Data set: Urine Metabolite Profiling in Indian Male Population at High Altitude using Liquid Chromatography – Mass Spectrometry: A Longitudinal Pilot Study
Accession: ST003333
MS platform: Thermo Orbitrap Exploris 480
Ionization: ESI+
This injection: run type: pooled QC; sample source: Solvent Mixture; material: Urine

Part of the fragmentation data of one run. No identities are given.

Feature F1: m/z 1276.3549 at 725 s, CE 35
359.0288; 543 / 355.0704; 363 / 300.0625; 301 / 299.0620; 849 / 285.0099; 566 / 281.0513; 427 / 239.0952; 579 / 225.0431; 818 / 221.0845; 935 / 149.0449; 999

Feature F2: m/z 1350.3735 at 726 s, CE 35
359.0290; 613 / 355.0705; 411 / 299.0620; 842 / 285.0100; 593 / 281.0515; 448 / 239.0953; 655 / 225.0432; 891 / 221.0846; 999 / 167.0556; 270 / 149.0450; 933

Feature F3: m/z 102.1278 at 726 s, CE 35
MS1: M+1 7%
102.1278; 999 / 74.0965; 24

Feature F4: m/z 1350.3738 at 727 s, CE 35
359.0287; 592 / 355.0703; 412 / 299.0618; 798 / 285.0099; 545 / 281.0513; 466 / 239.0952; 592 / 225.0431; 889 / 221.0845; 999 / 167.0555; 321 / 149.0449; 917

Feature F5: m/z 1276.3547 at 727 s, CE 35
359.0290; 593 / 355.0703; 413 / 300.0624; 336 / 299.0619; 896 / 285.0099; 529 / 281.0514; 545 / 239.0953; 599 / 225.0431; 862 / 221.0846; 999 / 149.0450; 984

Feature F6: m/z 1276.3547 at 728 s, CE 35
359.0289; 517 / 355.0705; 386 / 300.0628; 289 / 299.0620; 789 / 285.0100; 500 / 281.0515; 433 / 239.0953; 576 / 225.0432; 796 / 221.0846; 953 / 149.0450; 999

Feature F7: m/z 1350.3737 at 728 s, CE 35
359.0289; 618 / 355.0703; 409 / 299.0619; 810 / 285.0099; 536 / 281.0513; 430 / 239.0952; 519 / 225.0431; 863 / 221.0845; 999 / 167.0555; 267 / 149.0449; 879

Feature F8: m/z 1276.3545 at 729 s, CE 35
359.0289; 580 / 355.0705; 458 / 341.0179; 288 / 299.0620; 882 / 285.0100; 577 / 281.0514; 503 / 239.0952; 568 / 225.0431; 845 / 221.0846; 999 / 149.0450; 952

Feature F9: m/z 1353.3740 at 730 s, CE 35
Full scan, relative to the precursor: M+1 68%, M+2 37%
359.0289; 574 / 355.0704; 366 / 300.0623; 277 / 299.0620; 810 / 285.0099; 532 / 281.0514; 463 / 239.0952; 638 / 225.0431; 916 / 221.0845; 999 / 149.0450; 948

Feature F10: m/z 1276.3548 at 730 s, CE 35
359.0289; 538 / 355.0703; 300 / 341.0182; 282 / 299.0620; 727 / 285.0100; 489 / 281.0514; 528 / 239.0953; 527 / 225.0431; 760 / 221.0845; 999 / 149.0450; 933

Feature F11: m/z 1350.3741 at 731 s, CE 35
359.0288; 675 / 355.0703; 450 / 299.0619; 887 / 285.0099; 616 / 281.0514; 504 / 239.0952; 646 / 225.0431; 950 / 221.0845; 999 / 167.0556; 292 / 149.0449; 971

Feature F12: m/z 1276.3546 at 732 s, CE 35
359.0287; 508 / 355.0702; 397 / 341.0179; 281 / 299.0619; 753 / 285.0099; 500 / 281.0514; 552 / 239.0952; 457 / 225.0431; 748 / 221.0846; 999 / 149.0449; 976

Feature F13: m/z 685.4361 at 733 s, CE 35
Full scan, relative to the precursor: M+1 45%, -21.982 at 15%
685.4355; 999 / 226.3762; 53 / 226.3556; 16 / 159.2088; 6 / 76.2719; 24 / 76.1604; 48

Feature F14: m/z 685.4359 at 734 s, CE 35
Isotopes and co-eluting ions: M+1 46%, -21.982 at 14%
685.4357; 999 / 226.3715; 80 / 76.2719; 25 / 76.1604; 49

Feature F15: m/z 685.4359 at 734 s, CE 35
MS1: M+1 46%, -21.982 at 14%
666.8831; 314 / 255.9433; 300 / 208.9398; 382 / 135.9331; 280 / 133.0857; 524 / 122.9602; 327 / 110.9425; 309 / 103.9138; 281 / 89.0595; 592 / 73.0284; 999

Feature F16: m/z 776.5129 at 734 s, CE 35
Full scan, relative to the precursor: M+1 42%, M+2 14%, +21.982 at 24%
114.0662; 999

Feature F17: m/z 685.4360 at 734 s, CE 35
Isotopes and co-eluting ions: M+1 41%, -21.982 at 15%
685.4354; 999 / 226.3829; 17 / 226.3671; 76 / 76.2719; 24 / 76.1604; 46

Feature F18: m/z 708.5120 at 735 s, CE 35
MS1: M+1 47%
607.3914; 93 / 552.3329; 166 / 551.3292; 418 / 496.2701; 313 / 495.2665; 999 / 440.2067; 52 / 439.2038; 192

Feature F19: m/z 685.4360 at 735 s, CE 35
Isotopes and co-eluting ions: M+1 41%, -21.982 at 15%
518.2570; 299 / 289.0806; 344 / 135.1601; 271 / 124.1390; 285 / 89.0596; 537 / 84.9466; 262 / 73.0284; 999

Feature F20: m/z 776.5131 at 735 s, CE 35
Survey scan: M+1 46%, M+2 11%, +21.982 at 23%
226.3752; 52 / 114.0662; 999

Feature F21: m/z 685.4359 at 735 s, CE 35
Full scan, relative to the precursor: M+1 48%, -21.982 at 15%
685.4355; 999 / 464.9422; 5 / 435.4643; 5 / 226.3844; 13 / 226.3685; 104 / 76.2719; 24 / 76.1604; 49

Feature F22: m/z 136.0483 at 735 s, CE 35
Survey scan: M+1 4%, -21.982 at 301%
136.0483; 999 / 91.0543; 17

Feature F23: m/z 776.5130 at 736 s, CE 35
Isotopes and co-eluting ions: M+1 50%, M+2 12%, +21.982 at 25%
114.0662; 999

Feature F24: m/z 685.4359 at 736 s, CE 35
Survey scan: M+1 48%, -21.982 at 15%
389.7541; 403 / 307.7502; 541 / 174.1865; 373 / 168.1067; 388 / 159.1953; 381 / 133.0867; 500 / 124.0147; 362 / 117.1093; 383 / 89.0594; 476 / 73.0283; 999

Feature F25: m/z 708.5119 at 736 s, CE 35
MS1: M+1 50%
608.3944; 110 / 553.3354; 117 / 552.3324; 458 / 551.3290; 124 / 497.2729; 168 / 496.2697; 999 / 495.2665; 449 / 440.2073; 177 / 439.2037; 138

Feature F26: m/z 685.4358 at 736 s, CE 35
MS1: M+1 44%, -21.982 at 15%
685.4357; 999 / 678.9589; 5 / 584.8506; 7 / 542.6426; 6 / 398.7993; 5 / 334.3060; 7 / 292.9252; 6 / 292.0369; 5 / 172.0122; 6 / 159.0338; 5

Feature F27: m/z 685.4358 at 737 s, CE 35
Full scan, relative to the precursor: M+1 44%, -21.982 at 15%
671.4151; 602 / 642.2316; 433 / 559.2659; 426 / 543.8064; 423 / 515.6767; 481 / 484.1869; 503 / 245.0862; 440 / 135.0982; 463 / 89.0599; 999 / 73.0284; 641

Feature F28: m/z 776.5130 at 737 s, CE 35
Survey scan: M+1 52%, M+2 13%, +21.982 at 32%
226.3778; 51 / 114.0662; 999

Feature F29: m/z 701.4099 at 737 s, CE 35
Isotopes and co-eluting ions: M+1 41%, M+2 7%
701.4116; 534 / 649.2147; 382 / 569.2324; 401 / 399.4787; 400 / 273.1985; 408 / 115.1571; 318 / 89.0599; 999

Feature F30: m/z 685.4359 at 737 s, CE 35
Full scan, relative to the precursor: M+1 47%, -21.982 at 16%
685.4361; 999 / 540.4964; 5 / 446.6697; 5 / 417.9294; 7 / 139.8322; 6 / 89.0596; 8 / 73.0286; 5

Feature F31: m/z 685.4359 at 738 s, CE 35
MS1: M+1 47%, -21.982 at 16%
658.5729; 358 / 557.6194; 313 / 317.9318; 385 / 281.0161; 381 / 280.1717; 314 / 277.8247; 394 / 151.8730; 334 / 99.8701; 311 / 89.0598; 935 / 73.0284; 999

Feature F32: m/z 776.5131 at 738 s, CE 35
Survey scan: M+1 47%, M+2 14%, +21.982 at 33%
114.0662; 999

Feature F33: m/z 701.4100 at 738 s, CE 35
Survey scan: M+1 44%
556.0906; 422 / 437.4045; 385 / 384.1085; 391 / 279.9397; 423 / 239.9827; 356 / 180.9525; 433 / 133.0863; 661 / 89.0598; 999 / 89.0527; 429 / 77.8732; 403

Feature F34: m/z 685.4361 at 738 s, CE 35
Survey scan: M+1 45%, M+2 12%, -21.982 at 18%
685.4358; 999 / 366.7841; 6 / 366.1823; 6 / 305.8823; 6 / 189.1940; 7 / 164.1254; 6 / 133.0861; 9 / 89.0597; 14 / 73.0284; 17

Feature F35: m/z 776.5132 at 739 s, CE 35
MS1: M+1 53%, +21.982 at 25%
114.0662; 999

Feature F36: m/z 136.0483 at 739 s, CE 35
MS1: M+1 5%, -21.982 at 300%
136.1121; 158 / 136.0482; 999 / 136.0217; 30 / 135.9808; 12

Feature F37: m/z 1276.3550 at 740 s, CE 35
359.0290; 557 / 355.0705; 390 / 299.0619; 859 / 285.0100; 543 / 281.0512; 446 / 239.0953; 538 / 225.0432; 838 / 221.0846; 876 / 167.0556; 281 / 149.0450; 999

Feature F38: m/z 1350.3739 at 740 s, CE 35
359.0289; 545 / 355.0703; 345 / 341.0182; 253 / 299.0619; 774 / 285.0099; 511 / 281.0513; 492 / 239.0952; 560 / 225.0431; 889 / 221.0845; 999 / 149.0449; 920

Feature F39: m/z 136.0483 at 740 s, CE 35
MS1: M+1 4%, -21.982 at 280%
136.0482; 999 / 71.0797; 11

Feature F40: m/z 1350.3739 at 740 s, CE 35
359.0288; 608 / 355.0703; 365 / 299.0619; 843 / 285.0099; 545 / 281.0512; 462 / 239.0952; 600 / 225.0431; 911 / 221.0845; 999 / 167.0555; 287 / 149.0449; 972

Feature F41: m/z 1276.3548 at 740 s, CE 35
359.0290; 563 / 355.0703; 397 / 300.0623; 302 / 299.0618; 789 / 285.0099; 560 / 281.0513; 491 / 239.0952; 580 / 225.0431; 887 / 221.0846; 963 / 149.0450; 999

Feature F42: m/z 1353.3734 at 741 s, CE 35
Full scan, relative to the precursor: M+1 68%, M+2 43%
359.0289; 530 / 355.0704; 414 / 299.0620; 834 / 285.0100; 586 / 281.0515; 446 / 239.0953; 598 / 225.0432; 933 / 221.0846; 999 / 167.0556; 283 / 149.0450; 985

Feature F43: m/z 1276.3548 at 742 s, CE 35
359.0287; 684 / 355.0704; 444 / 299.0620; 994 / 285.0099; 636 / 281.0513; 518 / 239.0952; 651 / 225.0431; 934 / 221.0845; 999 / 167.0556; 290 / 149.0450; 985

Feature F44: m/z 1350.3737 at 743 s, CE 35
359.0289; 565 / 355.0704; 417 / 299.0620; 850 / 285.0099; 532 / 281.0514; 464 / 239.0953; 559 / 225.0432; 876 / 221.0846; 999 / 167.0556; 297 / 149.0450; 919

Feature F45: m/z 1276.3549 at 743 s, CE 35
359.0289; 566 / 355.0705; 397 / 300.0623; 308 / 299.0619; 841 / 285.0099; 582 / 281.0514; 469 / 239.0952; 593 / 225.0431; 861 / 221.0846; 999 / 149.0450; 986

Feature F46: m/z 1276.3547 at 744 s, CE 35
359.0290; 564 / 355.0703; 411 / 300.0627; 297 / 299.0620; 912 / 285.0099; 579 / 281.0514; 465 / 239.0953; 585 / 225.0432; 829 / 221.0846; 921 / 149.0450; 999

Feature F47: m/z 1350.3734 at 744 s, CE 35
359.0289; 554 / 355.0703; 387 / 341.0181; 269 / 299.0619; 752 / 285.0099; 525 / 281.0514; 455 / 239.0952; 516 / 225.0431; 794 / 221.0845; 999 / 149.0450; 885

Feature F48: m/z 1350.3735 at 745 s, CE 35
359.0288; 573 / 355.0703; 392 / 299.0618; 804 / 285.0099; 537 / 281.0513; 464 / 239.0952; 566 / 225.0430; 881 / 221.0845; 999 / 167.0555; 284 / 149.0449; 923

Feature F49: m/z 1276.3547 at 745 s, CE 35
359.0289; 510 / 355.0704; 419 / 341.0182; 333 / 299.0620; 759 / 285.0100; 499 / 281.0514; 535 / 239.0952; 472 / 225.0432; 787 / 221.0846; 999 / 149.0450; 908

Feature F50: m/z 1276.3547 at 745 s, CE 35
359.0289; 552 / 355.0703; 420 / 341.0183; 276 / 299.0620; 855 / 285.0099; 589 / 281.0515; 498 / 239.0952; 625 / 225.0432; 872 / 221.0846; 991 / 149.0450; 999

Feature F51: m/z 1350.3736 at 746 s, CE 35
359.0288; 565 / 355.0704; 398 / 299.0620; 801 / 285.0099; 548 / 281.0514; 451 / 239.0953; 598 / 225.0431; 893 / 221.0846; 999 / 167.0555; 278 / 149.0450; 937

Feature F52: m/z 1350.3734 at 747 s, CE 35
359.0289; 592 / 355.0703; 386 / 299.0620; 788 / 285.0099; 526 / 281.0513; 511 / 239.0953; 579 / 225.0431; 915 / 221.0846; 999 / 167.0556; 294 / 149.0450; 958

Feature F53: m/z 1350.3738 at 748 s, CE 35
359.0289; 620 / 355.0705; 391 / 299.0620; 832 / 285.0099; 565 / 281.0514; 454 / 239.0952; 575 / 225.0431; 910 / 221.0846; 999 / 167.0555; 304 / 149.0450; 973

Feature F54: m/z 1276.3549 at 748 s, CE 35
359.0289; 601 / 355.0704; 449 / 341.0180; 288 / 299.0620; 906 / 285.0099; 530 / 281.0513; 538 / 239.0952; 603 / 225.0431; 897 / 221.0846; 992 / 149.0450; 999

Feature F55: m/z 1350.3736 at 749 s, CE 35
359.0290; 609 / 355.0703; 390 / 299.0620; 832 / 285.0099; 601 / 281.0514; 458 / 239.0952; 626 / 225.0432; 955 / 221.0846; 999 / 167.0556; 355 / 149.0450; 963

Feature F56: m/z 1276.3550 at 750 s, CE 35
359.0290; 537 / 355.0706; 399 / 341.0184; 293 / 299.0621; 813 / 285.0099; 500 / 281.0513; 538 / 239.0953; 521 / 225.0432; 819 / 221.0847; 963 / 149.0450; 999

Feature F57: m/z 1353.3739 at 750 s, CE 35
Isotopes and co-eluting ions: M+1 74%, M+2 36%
359.0288; 560 / 355.0704; 421 / 299.0619; 822 / 285.0099; 543 / 281.0513; 462 / 239.0952; 580 / 225.0431; 904 / 221.0845; 999 / 167.0555; 289 / 149.0450; 997

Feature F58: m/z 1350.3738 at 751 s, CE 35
360.0293; 258 / 359.0289; 643 / 355.0704; 434 / 299.0619; 856 / 285.0099; 541 / 281.0514; 491 / 239.0952; 593 / 225.0431; 908 / 221.0846; 999 / 149.0450; 936

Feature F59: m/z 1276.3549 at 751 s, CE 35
359.0288; 584 / 355.0702; 388 / 300.0623; 323 / 299.0619; 885 / 285.0098; 585 / 281.0512; 512 / 239.0950; 590 / 225.0431; 901 / 221.0845; 991 / 149.0449; 999

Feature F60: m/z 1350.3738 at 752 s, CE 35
359.0288; 608 / 355.0704; 403 / 299.0619; 933 / 285.0099; 591 / 281.0514; 504 / 239.0952; 620 / 225.0431; 919 / 221.0846; 999 / 167.0555; 299 / 149.0449; 947

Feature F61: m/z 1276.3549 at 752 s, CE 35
359.0290; 559 / 355.0703; 374 / 299.0620; 803 / 285.0100; 500 / 281.0513; 517 / 239.0952; 565 / 225.0432; 878 / 221.0846; 987 / 167.0556; 266 / 149.0450; 999

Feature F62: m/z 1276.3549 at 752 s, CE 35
359.0289; 744 / 355.0704; 531 / 341.0181; 343 / 299.0620; 953 / 285.0100; 619 / 281.0515; 489 / 239.0952; 595 / 225.0432; 884 / 221.0846; 999 / 149.0450; 869

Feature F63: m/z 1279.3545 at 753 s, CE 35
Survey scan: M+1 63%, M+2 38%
359.0290; 528 / 355.0705; 411 / 299.0620; 859 / 285.0100; 493 / 281.0513; 486 / 239.0952; 569 / 225.0432; 845 / 221.0846; 999 / 167.0557; 296 / 149.0450; 958

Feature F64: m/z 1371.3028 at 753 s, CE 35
359.0293; 792 / 356.0730; 515 / 355.0705; 699 / 301.0591; 326 / 300.0625; 461 / 299.0628; 517 / 287.0068; 426 / 285.0102; 999 / 281.0515; 447 / 226.2005; 309

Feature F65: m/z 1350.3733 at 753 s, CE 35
359.0290; 591 / 355.0703; 379 / 341.0180; 271 / 299.0619; 800 / 285.0099; 548 / 281.0515; 523 / 239.0952; 602 / 225.0431; 897 / 221.0846; 999 / 149.0450; 943

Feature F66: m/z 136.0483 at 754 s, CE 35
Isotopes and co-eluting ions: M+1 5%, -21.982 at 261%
136.0482; 999 / 41.9233; 13

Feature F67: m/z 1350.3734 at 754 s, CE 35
359.0288; 571 / 355.0703; 399 / 299.0619; 797 / 285.0099; 507 / 281.0514; 484 / 239.0952; 576 / 225.0431; 867 / 221.0845; 999 / 167.0555; 303 / 149.0449; 993

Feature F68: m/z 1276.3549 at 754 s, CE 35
359.0290; 720 / 355.0703; 489 / 341.0180; 349 / 299.0619; 999 / 285.0099; 595 / 281.0513; 587 / 239.0951; 663 / 225.0431; 931 / 221.0846; 982 / 149.0449; 997

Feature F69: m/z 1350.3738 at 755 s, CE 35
359.0288; 576 / 355.0703; 370 / 299.0620; 777 / 285.0099; 521 / 281.0514; 461 / 239.0952; 567 / 225.0431; 842 / 221.0846; 999 / 167.0556; 272 / 149.0450; 904

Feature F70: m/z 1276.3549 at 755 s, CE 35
359.0289; 666 / 355.0704; 446 / 341.0183; 271 / 299.0620; 888 / 285.0099; 570 / 281.0514; 466 / 239.0952; 563 / 225.0431; 900 / 221.0846; 999 / 149.0450; 949

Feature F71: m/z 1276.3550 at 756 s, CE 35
359.0289; 618 / 355.0705; 389 / 300.0623; 301 / 299.0620; 834 / 285.0099; 500 / 281.0514; 477 / 239.0952; 553 / 225.0431; 879 / 221.0846; 999 / 149.0450; 889

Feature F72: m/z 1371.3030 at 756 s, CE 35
1096.0463; 362 / 1054.1183; 356 / 360.0311; 377 / 359.0293; 776 / 356.0709; 380 / 355.0703; 746 / 300.0646; 347 / 299.0623; 352 / 285.0102; 999 / 225.0425; 699

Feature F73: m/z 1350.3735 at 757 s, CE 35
360.0293; 251 / 359.0289; 557 / 355.0705; 359 / 299.0619; 783 / 285.0100; 507 / 281.0513; 470 / 239.0952; 588 / 225.0431; 821 / 221.0846; 999 / 149.0450; 959

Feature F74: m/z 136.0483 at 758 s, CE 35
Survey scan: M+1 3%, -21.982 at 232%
136.0482; 999 / 126.9313; 14

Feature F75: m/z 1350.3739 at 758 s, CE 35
359.0287; 609 / 355.0704; 422 / 299.0619; 880 / 285.0099; 524 / 281.0515; 507 / 239.0952; 611 / 225.0431; 937 / 221.0846; 999 / 167.0556; 282 / 149.0450; 979

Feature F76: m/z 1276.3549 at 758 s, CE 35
359.0289; 544 / 355.0703; 397 / 341.0183; 348 / 299.0620; 799 / 285.0099; 511 / 281.0514; 519 / 239.0953; 519 / 225.0432; 818 / 221.0845; 999 / 149.0450; 986

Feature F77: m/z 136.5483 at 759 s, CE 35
112.1350; 980 / 109.0763; 999

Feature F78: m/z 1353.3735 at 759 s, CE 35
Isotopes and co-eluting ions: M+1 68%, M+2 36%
359.0289; 558 / 355.0705; 385 / 299.0619; 827 / 285.0099; 520 / 281.0514; 461 / 239.0952; 578 / 225.0432; 843 / 221.0846; 999 / 167.0556; 267 / 149.0450; 904

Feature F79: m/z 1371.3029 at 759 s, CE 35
396.2148; 330 / 359.0298; 547 / 356.0718; 356 / 355.0710; 554 / 341.0191; 360 / 299.0619; 570 / 286.0099; 358 / 285.0103; 999 / 281.0519; 376 / 149.0451; 381

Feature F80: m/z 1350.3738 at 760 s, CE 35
359.0288; 593 / 355.0704; 398 / 299.0619; 785 / 285.0099; 541 / 281.0513; 450 / 239.0952; 591 / 225.0431; 909 / 221.0845; 999 / 167.0555; 316 / 149.0449; 943

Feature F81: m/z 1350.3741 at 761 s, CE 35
359.0288; 569 / 355.0702; 411 / 299.0619; 863 / 285.0099; 524 / 281.0513; 469 / 239.0951; 582 / 225.0430; 899 / 221.0845; 999 / 167.0555; 292 / 149.0449; 925

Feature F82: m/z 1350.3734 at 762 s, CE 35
360.0294; 255 / 359.0288; 553 / 355.0703; 384 / 299.0619; 811 / 285.0100; 536 / 281.0514; 463 / 239.0952; 554 / 225.0431; 833 / 221.0845; 947 / 149.0449; 999

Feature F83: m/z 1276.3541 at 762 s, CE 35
359.0287; 565 / 355.0705; 382 / 341.0180; 342 / 299.0619; 839 / 285.0099; 592 / 281.0513; 559 / 239.0952; 521 / 225.0431; 839 / 221.0845; 999 / 149.0450; 955

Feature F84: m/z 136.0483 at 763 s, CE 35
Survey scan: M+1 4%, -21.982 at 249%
136.0482; 999 / 63.0225; 13

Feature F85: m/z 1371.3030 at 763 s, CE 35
1071.1199; 519 / 926.0406; 482 / 553.5246; 469 / 360.0294; 525 / 359.0290; 837 / 355.0707; 735 / 299.0634; 679 / 286.0098; 497 / 285.0093; 999 / 149.0447; 599

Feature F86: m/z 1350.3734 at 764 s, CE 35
359.0288; 596 / 355.0704; 401 / 300.0624; 260 / 299.0620; 792 / 285.0099; 553 / 281.0513; 464 / 239.0952; 564 / 225.0431; 880 / 221.0845; 999 / 149.0449; 911

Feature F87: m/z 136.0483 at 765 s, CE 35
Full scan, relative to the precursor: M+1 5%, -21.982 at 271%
136.0482; 999 / 99.9797; 11

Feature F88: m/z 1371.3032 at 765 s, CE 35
663.1654; 355 / 413.4746; 308 / 359.0289; 820 / 357.0705; 530 / 355.0725; 631 / 354.2884; 305 / 301.0599; 371 / 299.0623; 794 / 285.0106; 999 / 226.1812; 368

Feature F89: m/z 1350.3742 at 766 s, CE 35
359.0288; 643 / 355.0703; 385 / 299.0619; 808 / 285.0098; 538 / 281.0512; 444 / 239.0952; 575 / 225.0430; 885 / 221.0845; 999 / 167.0555; 263 / 149.0449; 981

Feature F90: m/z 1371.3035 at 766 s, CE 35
1112.4764; 437 / 888.0097; 426 / 728.4825; 398 / 494.5275; 399 / 359.0285; 565 / 355.0720; 487 / 299.0638; 685 / 285.0100; 999 / 281.0509; 441 / 225.0444; 568

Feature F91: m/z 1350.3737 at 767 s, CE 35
359.0289; 648 / 355.0705; 387 / 299.0620; 882 / 285.0100; 531 / 281.0514; 466 / 239.0952; 587 / 225.0432; 924 / 221.0846; 977 / 167.0555; 278 / 149.0450; 999

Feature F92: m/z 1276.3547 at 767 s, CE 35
359.0290; 591 / 355.0703; 383 / 299.0620; 911 / 285.0100; 551 / 281.0515; 472 / 239.0953; 589 / 225.0432; 854 / 221.0846; 955 / 167.0555; 300 / 149.0450; 999

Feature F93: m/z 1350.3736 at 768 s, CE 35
359.0289; 546 / 355.0705; 357 / 300.0625; 253 / 299.0620; 791 / 285.0100; 481 / 281.0513; 451 / 239.0953; 492 / 225.0432; 846 / 221.0846; 999 / 149.0450; 903

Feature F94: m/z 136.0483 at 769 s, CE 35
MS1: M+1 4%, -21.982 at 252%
136.0482; 999 / 92.0423; 13

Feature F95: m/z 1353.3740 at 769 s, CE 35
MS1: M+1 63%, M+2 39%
359.0288; 568 / 355.0705; 389 / 300.0625; 249 / 299.0620; 770 / 285.0100; 474 / 281.0514; 456 / 239.0953; 516 / 225.0432; 894 / 221.0846; 999 / 149.0450; 899

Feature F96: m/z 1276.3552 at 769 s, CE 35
359.0288; 462 / 355.0703; 398 / 341.0182; 323 / 299.0620; 768 / 285.0100; 480 / 281.0515; 473 / 239.0952; 523 / 225.0432; 772 / 221.0846; 913 / 149.0450; 999

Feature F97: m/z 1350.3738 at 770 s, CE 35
359.0288; 582 / 355.0704; 383 / 299.0620; 777 / 285.0099; 554 / 281.0514; 461 / 239.0952; 595 / 225.0431; 853 / 221.0846; 999 / 167.0556; 268 / 149.0450; 935

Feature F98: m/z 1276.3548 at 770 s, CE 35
359.0288; 526 / 355.0704; 334 / 341.0180; 280 / 299.0621; 803 / 285.0099; 517 / 281.0514; 500 / 239.0953; 509 / 225.0432; 802 / 221.0846; 999 / 149.0450; 886

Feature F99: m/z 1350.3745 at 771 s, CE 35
359.0289; 601 / 355.0704; 399 / 299.0619; 825 / 285.0099; 556 / 281.0513; 458 / 239.0952; 591 / 225.0431; 891 / 221.0846; 999 / 167.0555; 266 / 149.0449; 947

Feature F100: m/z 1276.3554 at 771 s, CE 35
359.0289; 467 / 355.0706; 390 / 300.0625; 260 / 299.0619; 785 / 285.0099; 481 / 281.0514; 579 / 239.0953; 484 / 225.0432; 804 / 221.0846; 999 / 149.0450; 975
